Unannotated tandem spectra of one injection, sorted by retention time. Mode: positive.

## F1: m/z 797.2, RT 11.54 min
```
- 131.5[69]
- 173.5[999]
- 178.2[74]
- 184.9[82]
- 194.4[68]
- 199.7[80]
- 219.9[80]
- 275.9[70]
- 409.8[505]
- 410.8[195]
- 579.2[75]
- 605.0[99]
- 715.3[74]
- 797.3[105]
```

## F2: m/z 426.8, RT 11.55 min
```
- 71.2[374]
- 85.2[244]
- 89.1[796]
- 101.2[253]
- 129.2[112]
- 133.2[498]
- 147.2[72]
- 173.5[215]
- 173.5[80]
- 177.3[195]
- 215.4[76]
- 283.5[270]
- 409.7[999]
- 410.7[124]
```

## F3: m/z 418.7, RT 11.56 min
```
- 71.2[103]
- 101.2[159]
- 111.2[399]
- 129.2[427]
- 147.2[211]
- 149.2[221]
- 173.5[94]
- 183.3[198]
- 201.3[999]
- 202.3[125]
- 311.5[77]
- 329.5[175]
- 401.6[809]
- 402.6[146]
```

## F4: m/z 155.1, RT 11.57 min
```
- 55.1[143]
- 64.3[53]
- 64.6[59]
- 73.0[127]
- 73.1[564]
- 83.2[58]
- 86.0[54]
- 91.0[108]
- 93.1[61]
- 114.1[213]
- 114.2[189]
- 114.2[55]
- 138.5[56]
- 155.3[999]
```

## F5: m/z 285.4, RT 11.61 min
```
- 64.4[61]
- 81.2[61]
- 173.5[122]
- 173.5[125]
- 182.6[64]
- 239.4[340]
- 243.3[183]
- 244.5[63]
- 256.4[154]
- 267.4[314]
- 285.4[999]
- 285.5[79]
- 285.6[68]
- 285.6[87]
```

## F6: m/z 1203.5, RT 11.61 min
```
- 173.5[999]
- 190.3[88]
- 225.3[69]
- 239.3[223]
- 299.4[212]
- 300.4[103]
- 341.4[74]
- 355.4[162]
- 356.4[97]
- 359.4[143]
- 429.5[125]
- 430.5[78]
- 640.3[71]
- 1062.7[83]
```

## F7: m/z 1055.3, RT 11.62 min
```
- 149.2[142]
- 167.2[184]
- 173.5[231]
- 173.5[999]
- 173.6[141]
- 221.3[181]
- 239.3[231]
- 285.3[102]
- 299.4[536]
- 355.4[482]
- 356.4[259]
- 359.4[288]
- 429.5[155]
- 503.6[118]
```

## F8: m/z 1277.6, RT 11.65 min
```
- 167.2[51]
- 173.5[999]
- 225.3[100]
- 239.3[210]
- 241.2[51]
- 299.4[279]
- 300.4[57]
- 352.3[50]
- 355.4[145]
- 356.4[77]
- 359.4[127]
- 459.5[50]
- 579.9[54]
- 788.5[53]
```

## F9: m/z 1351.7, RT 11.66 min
```
- 168.3[66]
- 173.5[66]
- 173.5[79]
- 173.5[999]
- 173.6[302]
- 173.6[125]
- 173.6[79]
- 238.7[69]
- 239.3[93]
- 299.4[155]
- 347.6[85]
- 355.4[195]
- 429.5[97]
- 584.9[77]
```

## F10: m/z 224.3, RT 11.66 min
```
- 73.0[95]
- 79.1[87]
- 93.2[253]
- 114.1[999]
- 121.2[87]
- 132.1[327]
- 142.1[319]
- 155.1[941]
- 160.1[338]
- 165.2[151]
- 179.2[120]
- 183.2[701]
- 201.2[84]
- 224.4[413]
```

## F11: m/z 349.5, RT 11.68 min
```
- 119.2[42]
- 137.2[999]
- 147.2[790]
- 148.2[79]
- 173.5[212]
- 184.4[51]
- 349.5[47]
```

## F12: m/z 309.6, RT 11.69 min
```
- 59.1[268]
- 61.6[27]
- 67.2[28]
- 71.0[32]
- 73.9[29]
- 75.0[28]
- 90.2[27]
- 137.2[91]
- 138.2[74]
- 140.6[27]
- 173.5[148]
- 233.3[28]
- 309.4[61]
- 309.6[999]
```

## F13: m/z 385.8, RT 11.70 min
```
- 324.6[999]
- 325.7[210]
- 385.8[207]
```

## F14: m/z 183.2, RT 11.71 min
```
- 60.0[223]
- 73.0[69]
- 101.2[45]
- 114.1[306]
- 119.1[491]
- 132.1[106]
- 142.1[50]
- 142.1[999]
- 155.1[327]
- 160.1[42]
- 173.5[45]
- 183.2[92]
- 183.2[83]
- 183.4[105]
```

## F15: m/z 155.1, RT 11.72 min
```
- 52.3[42]
- 55.1[82]
- 55.1[43]
- 73.0[62]
- 73.1[455]
- 114.1[162]
- 114.1[60]
- 114.2[191]
- 114.2[98]
- 132.1[62]
- 140.6[42]
- 155.1[134]
- 155.3[71]
- 155.3[999]
```

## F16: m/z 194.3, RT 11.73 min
```
- 58.1[221]
- 71.0[80]
- 89.0[77]
- 92.0[46]
- 107.2[69]
- 112.1[157]
- 112.1[91]
- 135.2[977]
- 135.4[43]
- 149.2[195]
- 158.9[44]
- 159.4[50]
- 173.5[98]
- 194.3[999]
```

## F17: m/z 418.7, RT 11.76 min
```
- 71.2[102]
- 85.2[100]
- 101.2[88]
- 111.2[354]
- 129.2[479]
- 147.2[231]
- 149.2[234]
- 173.5[190]
- 183.3[283]
- 201.3[999]
- 202.3[110]
- 329.5[185]
- 401.6[544]
- 402.6[91]
```

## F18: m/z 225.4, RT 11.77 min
```
- 99.1[109]
- 100.1[185]
- 100.2[104]
- 114.1[124]
- 117.1[335]
- 118.1[999]
- 140.1[205]
- 141.1[436]
- 142.1[53]
- 144.1[247]
- 162.1[494]
- 185.2[257]
- 225.4[129]
- 225.4[332]
```

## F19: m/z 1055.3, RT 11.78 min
```
- 167.2[94]
- 173.5[999]
- 225.3[71]
- 239.3[238]
- 240.3[57]
- 285.3[61]
- 299.4[236]
- 300.4[56]
- 355.4[210]
- 356.4[98]
- 357.4[77]
- 359.4[77]
- 429.5[93]
- 934.1[53]
```

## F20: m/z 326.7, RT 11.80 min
```
- 59.1[60]
- 95.1[42]
- 99.1[32]
- 152.2[36]
- 153.2[88]
- 173.5[86]
- 186.4[84]
- 233.3[123]
- 234.1[54]
- 251.3[79]
- 262.2[80]
- 285.6[35]
- 326.7[32]
- 326.7[999]
```

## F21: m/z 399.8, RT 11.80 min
```
- 74.2[150]
- 173.5[41]
- 173.5[77]
- 296.6[999]
- 297.6[171]
- 399.7[55]
```

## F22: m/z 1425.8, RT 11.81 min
```
- 173.5[999]
- 196.2[58]
- 225.3[100]
- 239.3[188]
- 285.3[51]
- 299.4[204]
- 326.9[54]
- 355.4[127]
- 399.5[52]
- 429.5[54]
- 430.5[50]
- 443.0[49]
- 503.6[60]
- 1067.8[52]
```

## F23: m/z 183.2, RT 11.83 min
```
- 57.0[55]
- 60.0[189]
- 73.0[61]
- 114.1[326]
- 119.1[502]
- 132.1[103]
- 140.1[64]
- 142.1[999]
- 155.1[361]
- 173.5[147]
- 173.5[251]
- 183.2[75]
- 183.2[105]
- 183.4[104]
```

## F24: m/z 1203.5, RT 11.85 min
```
- 167.2[101]
- 173.5[999]
- 190.3[103]
- 225.3[168]
- 239.3[537]
- 285.3[109]
- 299.4[547]
- 300.4[178]
- 355.4[524]
- 356.4[162]
- 359.4[241]
- 429.5[302]
- 430.5[272]
- 504.6[124]
```

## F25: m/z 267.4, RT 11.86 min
```
- 99.1[999]
- 100.2[41]
- 141.1[42]
- 154.4[41]
- 173.5[105]
- 179.9[41]
- 226.4[159]
- 245.7[41]
```

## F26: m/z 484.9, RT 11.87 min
```
- 71.2[86]
- 85.2[158]
- 89.1[674]
- 133.2[634]
- 173.5[356]
- 173.5[999]
- 177.3[142]
- 283.5[140]
- 327.5[507]
- 328.5[110]
- 443.7[68]
- 467.8[293]
- 468.8[75]
- 484.9[184]
```

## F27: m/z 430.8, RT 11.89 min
```
- 173.5[110]
- 311.6[999]
- 312.6[144]
- 430.8[468]
```

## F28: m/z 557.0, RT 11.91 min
```
- 89.1[398]
- 123.3[48]
- 133.2[291]
- 173.5[63]
- 173.5[73]
- 173.5[144]
- 177.3[140]
- 225.3[54]
- 227.4[134]
- 228.4[51]
- 274.0[48]
- 279.4[999]
- 371.6[257]
- 557.0[74]
```

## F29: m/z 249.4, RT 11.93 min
```
- 57.1[267]
- 81.2[108]
- 81.5[56]
- 85.0[91]
- 137.2[124]
- 167.9[65]
- 169.5[67]
- 170.2[70]
- 173.5[110]
- 193.3[642]
- 208.5[69]
- 213.1[58]
- 230.3[60]
- 249.4[999]
```

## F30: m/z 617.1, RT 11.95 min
```
- 85.2[222]
- 89.1[839]
- 90.2[70]
- 117.2[90]
- 130.2[143]
- 133.2[608]
- 173.5[999]
- 177.3[205]
- 459.7[67]
- 500.2[64]
- 600.0[371]
- 601.0[132]
- 617.1[467]
- 617.2[73]
```

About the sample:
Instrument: Orbitrap ID-X
Study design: Interlaboratory comparison of LC-MS analysis of marine dissolved organic matter and algal extracts. Samples include algal extracts (A), a mixture (M), and dilutions/mixtures thereof, with blanks and QC mixes measured in triplicate in positive mode.
Method: Orbitrap ID-X, positive mode, MS2
Run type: pooled QC
Project: DOM Interlab-LCMS 2021 - lab13
Keywords: DOM, Interlab study
MassIVE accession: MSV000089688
